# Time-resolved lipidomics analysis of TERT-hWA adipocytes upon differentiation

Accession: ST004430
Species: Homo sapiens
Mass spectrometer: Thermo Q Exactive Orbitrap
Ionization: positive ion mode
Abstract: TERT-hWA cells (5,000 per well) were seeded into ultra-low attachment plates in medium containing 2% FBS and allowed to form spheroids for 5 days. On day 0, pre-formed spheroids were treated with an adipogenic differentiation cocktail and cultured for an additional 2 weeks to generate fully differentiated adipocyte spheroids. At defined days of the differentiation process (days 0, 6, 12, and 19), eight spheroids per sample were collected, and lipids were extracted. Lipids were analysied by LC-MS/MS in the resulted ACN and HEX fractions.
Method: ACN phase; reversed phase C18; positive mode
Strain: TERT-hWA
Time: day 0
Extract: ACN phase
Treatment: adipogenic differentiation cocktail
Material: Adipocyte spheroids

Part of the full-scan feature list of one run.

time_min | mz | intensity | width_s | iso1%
13.62 | 612.5573 | 7.8e4 | 16 | -
13.62 | 776.8066 | 3.9e4 | 16 | -
13.66 | 730.5754 | 1.5e5 | 19 | 54
13.70 | 312.2528 | 4.4e4 | 56 | -
13.70 | 284.9936 | 4.1e4 | 48 | -
13.75 | 591.4967 | 1.0e5 | 13 | -
13.75 | 330.2641 | 4.4e4 | 112 | -
13.75 | 406.2444 | 3.4e4 | 40 | -
13.75 | 277.1780 | 3.3e4 | 19 | -
13.79 | 462.1472 | 6.0e4 | 165 | -
13.79 | 377.3268 | 4.5e4 | 45 | -
13.79 | 327.3819 | 4.3e4 | 64 | -
13.79 | 470.2464 | 4.2e4 | 37 | -
13.79 | 255.1210 | 4.0e4 | 11 | -
13.79 | 278.1317 | 3.9e4 | 29 | -
13.79 | 1032.7740 | 3.8e4 | 19 | -
13.84 | 727.2881 | 1.4e5 | 16 | 67
13.84 | 389.3464 | 4.9e4 | 190 | -
13.84 | 309.1676 | 4.6e4 | 13 | -
13.84 | 293.2103 | 3.8e4 | 45 | -
13.88 | 274.1713 | 5.0e4 | 179 | -
13.88 | 704.5598 | 4.6e4 | 19 | -
13.88 | 346.0321 | 3.7e4 | 24 | -
13.93 | 538.8008 | 4.0e4 | 61 | -
13.93 | 293.1364 | 3.8e4 | 21 | -
13.97 | 476.9055 | 4.0e4 | 37 | -
14.10 | 797.6274 | 9.6e4 | 24 | 59
14.10 | 792.6722 | 7.6e4 | 19 | -
14.10 | 257.0999 | 4.1e4 | 32 | -
14.15 | 835.6676 | 7.3e4 | 56 | 49
14.15 | 845.8002 | 4.1e4 | 48 | -
14.15 | 635.8795 | 3.5e4 | 19 | -
14.24 | 448.3509 | 4.3e4 | 40 | -
14.24 | 1032.7746 | 4.0e4 | 24 | -
14.24 | 311.2207 | 3.9e4 | 72 | -
14.24 | 495.8344 | 3.8e4 | 56 | -
14.28 | 338.2690 | 4.2e4 | 27 | -
14.33 | 285.2428 | 4.4e4 | 61 | -
14.33 | 284.1861 | 3.9e4 | 35 | -
14.37 | 383.1689 | 4.0e4 | 48 | -
14.37 | 286.1652 | 3.6e4 | 27 | -
14.41 | 421.8892 | 4.0e4 | 64 | -
14.41 | 332.0059 | 3.8e4 | 51 | -
14.46 | 702.4135 | 5.4e4 | 29 | -
14.46 | 346.0322 | 3.6e4 | 24 | -
14.50 | 277.1780 | 4.2e4 | 53 | -
14.50 | 309.2838 | 3.8e4 | 45 | -
14.55 | 312.2527 | 4.1e4 | 24 | -
14.59 | 816.6492 | 4.8e4 | 24 | -
14.59 | 384.3475 | 4.3e4 | 37 | -
14.59 | 381.3411 | 3.9e4 | 43 | -
14.59 | 601.4727 | 3.7e4 | 21 | -
14.64 | 748.6221 | 5.4e4 | 45 | -
14.64 | 627.2391 | 3.7e4 | 35 | -
14.68 | 803.5444 | 4.5e4 | 101 | -
14.68 | 373.1396 | 3.9e4 | 51 | -
14.68 | 563.8221 | 3.9e4 | 27 | -
14.72 | 827.7017 | 5.5e4 | 48 | -
14.72 | 276.1809 | 4.6e4 | 122 | -
14.72 | 277.1420 | 4.4e4 | 101 | -
14.72 | 359.2544 | 4.1e4 | 93 | -
14.72 | 665.4621 | 3.9e4 | 21 | -
14.72 | 336.2383 | 3.6e4 | 19 | -
14.77 | 320.2435 | 3.8e4 | 56 | -
14.81 | 809.6511 | 5.0e4 | 29 | -
14.81 | 397.1840 | 4.8e4 | 48 | -
14.81 | 536.8784 | 3.9e4 | 19 | -
14.81 | 439.8725 | 3.9e4 | 53 | -
14.86 | 267.2686 | 4.0e4 | 21 | -
14.90 | 302.2330 | 4.0e4 | 45 | -
14.90 | 480.1585 | 3.9e4 | 37 | -
14.95 | 702.5374 | 5.3e4 | 40 | -
14.95 | 635.8798 | 4.8e4 | 45 | -
14.95 | 470.8125 | 4.4e4 | 69 | -
14.95 | 513.3715 | 4.0e4 | 45 | -
14.95 | 406.3296 | 3.7e4 | 40 | -
14.99 | 800.3058 | 1.1e5 | 11 | 63
14.99 | 271.2271 | 4.5e4 | 120 | -
14.99 | 427.2461 | 4.3e4 | 128 | -
14.99 | 538.8006 | 4.2e4 | 56 | -
14.99 | 284.1861 | 4.0e4 | 43 | -
15.04 | 645.5435 | 7.1e4 | 29 | -
15.04 | 640.5881 | 4.4e4 | 21 | -
15.04 | 293.2101 | 4.0e4 | 24 | -
15.08 | 694.7195 | 8.7e4 | 19 | -
15.08 | 631.5546 | 6.1e4 | 11 | -
15.08 | 326.2542 | 4.8e4 | 109 | -
15.08 | 429.3194 | 4.5e4 | 43 | -
15.08 | 296.2436 | 3.9e4 | 53 | -
15.12 | 409.2723 | 5.3e4 | 357 | -
15.12 | 309.2838 | 4.7e4 | 35 | -
15.12 | 342.3006 | 4.2e4 | 56 | -
15.12 | 665.4613 | 4.1e4 | 19 | -
15.17 | 495.8346 | 3.8e4 | 21 | -
15.21 | 619.5280 | 9.1e4 | 13 | -
15.26 | 448.3507 | 4.3e4 | 16 | -
15.30 | 670.6118 | 7.1e4 | 11 | -
15.35 | 312.2529 | 4.0e4 | 75 | -
15.35 | 311.2211 | 3.6e4 | 16 | -
15.39 | 845.8002 | 4.2e4 | 13 | -
15.43 | 708.8195 | 3.9e4 | 35 | -
15.48 | 381.3414 | 3.9e4 | 19 | -
15.48 | 855.8297 | 3.6e4 | 29 | -
15.52 | 801.6858 | 1.1e5 | 48 | 47
15.52 | 536.8036 | 4.9e4 | 152 | -
15.52 | 402.8250 | 4.4e4 | 125 | -
15.57 | 300.1138 | 3.4e4 | 24 | -
15.61 | 750.5602 | 5.4e4 | 123 | -
15.61 | 455.3141 | 4.6e4 | 291 | -
15.61 | 1032.7738 | 4.4e4 | 45 | -
15.61 | 421.8890 | 4.2e4 | 43 | -
15.61 | 322.2956 | 3.6e4 | 27 | -
15.66 | 334.2227 | 6.6e4 | 941 | -
15.66 | 278.1318 | 4.2e4 | 72 | -
15.66 | 488.9564 | 4.2e4 | 38 | -
15.70 | 352.9837 | 4.3e4 | 67 | -
15.70 | 373.1397 | 3.6e4 | 19 | -
15.75 | 644.5963 | 8.3e4 | 11 | -
15.75 | 268.1547 | 6.7e4 | 696 | -
15.75 | 399.2503 | 4.4e4 | 168 | -
15.75 | 613.1840 | 4.4e4 | 45 | -
15.75 | 279.1803 | 3.9e4 | 40 | -
15.88 | 286.2744 | 4.8e4 | 371 | -
15.88 | 378.3583 | 4.0e4 | 53 | -
15.97 | 397.1841 | 5.4e4 | 40 | -
15.97 | 399.2001 | 4.3e4 | 88 | -
16.02 | 837.6833 | 7.1e4 | 53 | -
16.02 | 310.2008 | 4.6e4 | 29 | -
16.02 | 820.7791 | 4.5e4 | 267 | -
16.02 | 563.8224 | 3.9e4 | 16 | -
16.02 | 353.1574 | 3.8e4 | 43 | -
16.06 | 329.2303 | 4.9e4 | 253 | -
16.06 | 384.3476 | 3.8e4 | 61 | -
16.06 | 693.8372 | 3.5e4 | 13 | -
16.10 | 538.1642 | 4.9e4 | 133 | -
16.10 | 298.2459 | 4.0e4 | 91 | -
16.15 | 431.2385 | 4.8e4 | 43 | -
16.15 | 300.1138 | 4.1e4 | 69 | -
16.19 | 271.0331 | 7.1e4 | 839 | -
16.19 | 330.2641 | 4.3e4 | 59 | -
16.24 | 954.7577 | 3.9e4 | 21 | -
16.24 | 253.1050 | 3.4e4 | 24 | -
16.32 | 366.2643 | 5.2e4 | 205 | -
16.32 | 296.2435 | 4.3e4 | 35 | -
16.32 | 276.1810 | 4.2e4 | 83 | -
16.32 | 342.3006 | 4.1e4 | 40 | -
16.32 | 606.7880 | 3.9e4 | 29 | -
16.37 | 273.1390 | 4.7e4 | 134 | -
16.37 | 278.1317 | 4.5e4 | 21 | -
16.37 | 319.2846 | 3.9e4 | 45 | -
16.37 | 267.2687 | 3.6e4 | 19 | -
16.37 | 357.2040 | 3.5e4 | 37 | -
16.41 | 304.2123 | 5.0e4 | 248 | -
16.41 | 337.1625 | 4.7e4 | 32 | -
16.46 | 305.2523 | 4.8e4 | 51 | -
16.46 | 582.8633 | 3.8e4 | 35 | -
16.50 | 455.3141 | 4.5e4 | 35 | -
16.50 | 344.0351 | 4.4e4 | 40 | -
16.55 | 647.5594 | 6.8e4 | 13 | -
16.55 | 557.4462 | 5.1e4 | 435 | -
16.59 | 845.8008 | 4.0e4 | 112 | -
16.59 | 585.4773 | 3.8e4 | 11 | -
16.64 | 309.2838 | 5.2e4 | 59 | -
16.64 | 613.1840 | 4.1e4 | 43 | -
16.64 | 381.3413 | 4.0e4 | 32 | -
16.64 | 628.1935 | 3.6e4 | 24 | -
16.68 | 312.2528 | 4.2e4 | 35 | -
16.68 | 544.8923 | 4.1e4 | 24 | -
16.68 | 295.9428 | 3.9e4 | 35 | -
16.68 | 563.8222 | 3.7e4 | 27 | -
16.68 | 567.5742 | 3.6e4 | 35 | -
16.68 | 489.8767 | 3.5e4 | 13 | -
16.73 | 829.7169 | 4.2e4 | 30 | -
16.77 | 399.1785 | 6.5e4 | 865 | -
16.77 | 538.1645 | 4.9e4 | 30 | -
16.77 | 338.2323 | 3.6e4 | 11 | -
16.82 | 495.8345 | 4.5e4 | 37 | -
16.82 | 379.2528 | 4.3e4 | 32 | -
16.86 | 439.8728 | 3.8e4 | 24 | -
16.91 | 316.1755 | 5.3e4 | 139 | -
16.95 | 672.6276 | 1.4e5 | 13 | -
16.95 | 920.3130 | 1.1e5 | 13 | -
16.95 | 921.3132 | 1.1e5 | 13 | 79
16.95 | 650.6458 | 9.4e4 | 13 | -
16.95 | 350.2179 | 4.3e4 | 18 | -
16.95 | 421.8892 | 3.7e4 | 13 | -
16.95 | 283.9733 | 3.6e4 | 38 | -
17.04 | 830.8086 | 4.8e4 | 136 | -
17.04 | 625.8498 | 4.7e4 | 16 | -
17.04 | 635.8803 | 4.2e4 | 18 | -
17.04 | 344.0353 | 3.6e4 | 11 | -
17.08 | 352.2337 | 4.9e4 | 99 | -
17.08 | 538.8006 | 4.6e4 | 83 | -
17.08 | 360.2379 | 4.1e4 | 27 | -
17.08 | 384.3477 | 4.1e4 | 40 | -
17.13 | 1032.7740 | 4.8e4 | 91 | -
17.13 | 357.2041 | 4.3e4 | 13 | -
17.13 | 613.1842 | 4.0e4 | 40 | -
17.17 | 752.7915 | 7.1e4 | 913 | -
17.17 | 479.3943 | 4.4e4 | 21 | -
